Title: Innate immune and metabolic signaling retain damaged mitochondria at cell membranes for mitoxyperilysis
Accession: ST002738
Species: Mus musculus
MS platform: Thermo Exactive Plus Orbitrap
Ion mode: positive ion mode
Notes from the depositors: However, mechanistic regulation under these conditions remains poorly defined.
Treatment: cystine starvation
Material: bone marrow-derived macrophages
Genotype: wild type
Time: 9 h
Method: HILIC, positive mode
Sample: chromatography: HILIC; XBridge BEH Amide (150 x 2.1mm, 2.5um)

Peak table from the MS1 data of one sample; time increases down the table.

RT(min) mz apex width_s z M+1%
15.27 316.1257 4.1e5 13 - -
15.27 289.9755 3.9e5 11 - -
15.27 254.9087 2.8e5 7 - -
15.30 90.9765 1.4e6 18 - -
15.30 172.9795 1.4e6 22 - -
15.30 470.9118 1.4e6 9 - -
15.30 394.9434 1.2e6 7 - -
15.30 287.9803 1.0e6 13 - -
15.30 552.9151 1.0e6 7 - -
15.30 135.0027 5.7e5 22 - -
15.30 177.9907 5.6e5 20 - -
15.30 277.1127 5.1e5 13 - -
15.30 89.5066 4.9e5 34 - -
15.30 247.0039 3.4e5 20 - -
15.30 181.0833 3.2e5 32 - -
15.30 161.9879 3.0e5 13 - -
15.30 293.2442 2.7e5 29 - -
15.34 418.9879 3.1e6 20 - -
15.34 358.0272 3.0e6 13 1 11
15.34 500.9912 2.8e6 20 1 15
15.34 777.9704 1.8e6 9 1 72
15.34 336.9849 1.6e6 20 - -
15.34 860.9724 1.3e6 9 - -
15.34 696.9668 1.3e6 9 - -
15.34 584.9872 8.1e5 16 - -
15.34 299.0080 7.8e5 18 - -
15.34 440.0303 6.9e5 11 - -
15.34 738.4699 6.5e5 11 - -
15.34 778.4719 6.1e5 11 - -
15.34 176.0656 5.8e5 25 - -
15.34 779.4711 5.4e5 13 2 76
15.34 655.4687 5.1e5 13 - -
15.34 276.0245 5.1e5 16 - -
15.34 152.9483 4.0e5 25 - -
15.34 157.0835 2.5e5 36 - -
15.38 707.9905 2.7e6 16 2 47
15.38 365.1923 2.1e6 175 - -
15.38 582.9937 2.0e6 20 - -
15.38 625.9879 1.6e6 13 2 42
15.38 859.9727 1.3e6 11 2 54
15.38 746.9989 1.0e6 18 1 28
15.38 604.0364 9.9e5 11 1 23
15.38 522.0339 9.5e5 13 - -
15.38 819.4744 8.7e5 11 1 67
15.38 144.9820 7.8e5 49 - -
15.38 209.1145 7.6e5 65 - -
15.38 329.1051 7.3e5 9 - -
15.38 372.1105 6.9e5 11 - -
15.38 290.1080 5.1e5 7 - -
15.38 100.1119 4.9e5 18 - -
15.38 493.1112 4.7e5 16 - -
15.38 686.0376 4.7e5 9 - -
15.38 526.9625 4.6e5 9 - -
15.38 768.0399 4.4e5 9 - -
15.38 362.9559 4.1e5 9 - -
15.38 341.9960 4.1e5 16 - -
15.38 861.4733 4.1e5 11 - -
15.38 877.0089 3.7e5 14 - -
15.38 340.0709 3.7e5 22 - -
15.38 575.1141 3.6e5 7 - -
15.38 543.9836 3.2e5 14 - -
15.38 208.1904 3.1e5 27 - -
15.38 223.0936 3.1e5 20 - -
15.38 186.9277 2.9e5 52 - -
15.38 657.1164 2.6e5 16 - -
15.38 154.9464 2.4e5 11 - -
15.38 463.0143 2.4e5 13 - -
15.38 271.9722 2.4e5 16 - -
15.42 802.5169 2.6e6 16 - -
15.42 203.0523 2.0e6 20 - -
15.42 831.4967 1.7e6 11 2 87
15.42 664.9964 1.5e6 18 1 17
15.42 749.4926 1.5e6 16 2 78
15.42 442.9589 1.5e6 58 - -
15.42 829.0016 8.6e5 18 - -
15.42 667.4916 8.1e5 11 2 112
15.42 110.0199 7.3e5 29 - -
15.42 268.8813 6.8e5 13 - -
15.42 104.9639 4.4e5 27 - -
15.42 195.0989 3.9e5 76 - -
15.42 255.9855 3.6e5 18 - -
15.42 638.5119 3.4e5 14 - -
15.42 269.0440 3.3e5 11 - -
15.42 795.0067 2.8e5 11 - -
15.42 90.6390 2.2e5 14 - -
15.45 204.1228 3.0e6 11 - -
15.45 666.9896 2.2e6 16 1 41
15.45 884.5193 2.1e6 16 1 16
15.45 720.5142 1.2e6 20 - -
15.45 638.0104 1.2e6 16 - -
15.45 472.1134 1.1e6 11 - -
15.45 88.0756 3.1e5 25 - -
15.45 187.0618 2.4e5 18 - -
15.45 277.9562 2.4e5 11 - -
15.45 180.1592 2.4e5 14 - -
15.45 525.9655 2.3e5 16 - -
15.49 233.0868 3.0e6 9 - -
15.49 345.0999 2.4e6 11 - -
15.49 843.5173 2.3e6 16 1 9
15.49 315.0894 2.0e6 9 - -
